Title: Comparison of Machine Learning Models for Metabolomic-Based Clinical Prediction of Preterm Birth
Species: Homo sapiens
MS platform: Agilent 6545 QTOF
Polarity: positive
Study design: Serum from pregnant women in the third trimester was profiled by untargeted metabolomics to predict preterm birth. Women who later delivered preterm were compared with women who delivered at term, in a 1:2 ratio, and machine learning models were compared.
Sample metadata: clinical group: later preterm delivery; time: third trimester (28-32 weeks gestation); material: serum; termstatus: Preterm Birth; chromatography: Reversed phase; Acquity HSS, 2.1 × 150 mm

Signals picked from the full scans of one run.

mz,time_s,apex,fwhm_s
429.317,706,9.9e2,4
581.902,706,6.7e2,12
297.239,706,1.9e3,5
584.882,706,6.6e2,11
315.228,706,1.2e3,5
341.265,707,2.0e3,4
385.291,707,1.1e3,5
111.116,707,1.6e3,3
489.320,707,1.0e3,12
199.169,707,2.0e3,3
481.348,708,8.7e2,4
332.278,708,1.0e3,5
486.842,709,7.4e2,11
465.353,710,8.0e2,4
313.233,710,7.8e2,5
359.149,710,6.4e2,4
562.367,714,7.8e2,13
101.070,714,6.6e2,54
466.533,714,2.8e3,7
279.231,716,7.0e2,4
347.194,716,6.6e2,2
609.395,716,6.3e2,2
335.150,716,2.9e3,4
473.285,716,1.3e3,4
467.536,717,9.1e2,8
467.307,718,6.0e2,12
541.536,720,1.4e3,7
311.254,720,3.0e3,9
540.533,721,4.5e3,6
355.280,721,1.7e3,8
751.458,722,2.3e3,3
509.379,722,3.0e3,3
489.353,722,2.8e3,3
531.364,722,1.6e3,3
463.337,722,9.8e2,4
475.302,723,3.2e3,3
460.362,723,2.8e3,4
432.330,723,2.1e3,3
140.068,723,1.6e3,7
415.304,723,1.6e3,3
326.161,723,1.2e3,4
511.335,723,1.1e3,3
497.282,723,9.9e2,3
397.293,723,6.7e2,3
485.320,723,6.2e2,4
226.951,723,2.9e3,3
533.379,723,1.5e3,4
527.255,723,1.2e3,3
421.109,723,7.0e2,3
90.976,723,1.6e3,4
491.368,723,8.9e2,4
513.351,723,6.3e2,3
487.338,724,1.1e3,4
575.410,724,7.0e2,7
795.484,724,1.1e3,5
461.322,724,9.1e2,5
480.548,724,6.2e2,7
537.339,724,1.2e3,4
507.363,724,1.0e3,4
485.111,725,1.7e3,3
475.337,725,9.8e2,6
531.379,725,8.4e2,6
507.291,726,2.4e3,5
530.366,727,7.5e2,4
487.357,727,7.7e2,7
443.332,728,7.6e2,8
105.953,728,1.7e3,107
118.122,728,1.7e3,151
124.087,730,2.3e3,121
145.985,730,6.9e2,95
122.096,730,1.3e3,152
123.091,733,2.5e3,276
373.210,733,2.3e3,5
329.246,733,2.2e3,3
441.200,733,8.5e2,6
453.153,733,7.0e2,4
563.354,734,1.3e3,4
509.379,735,1.3e3,4
313.146,735,9.5e2,5
379.138,736,1.0e3,4
311.150,736,2.8e3,4
520.580,737,1.2e3,10
439.338,737,9.7e2,4
91.504,738,4.0e3,141
111.020,738,6.9e2,57
87.936,738,6.7e2,15
490.351,739,1.4e3,4
115.963,739,1.5e3,21
128.962,739,6.1e2,16
139.987,740,2.1e3,14
126.967,740,1.4e3,14
508.580,740,1.1e3,9
185.988,740,6.8e2,13
467.274,740,7.1e2,5
809.501,741,3.3e3,3
100.075,741,7.1e2,94
451.301,741,9.1e2,3
349.210,742,2.2e3,4
487.337,742,8.8e2,4
305.246,742,3.7e3,4
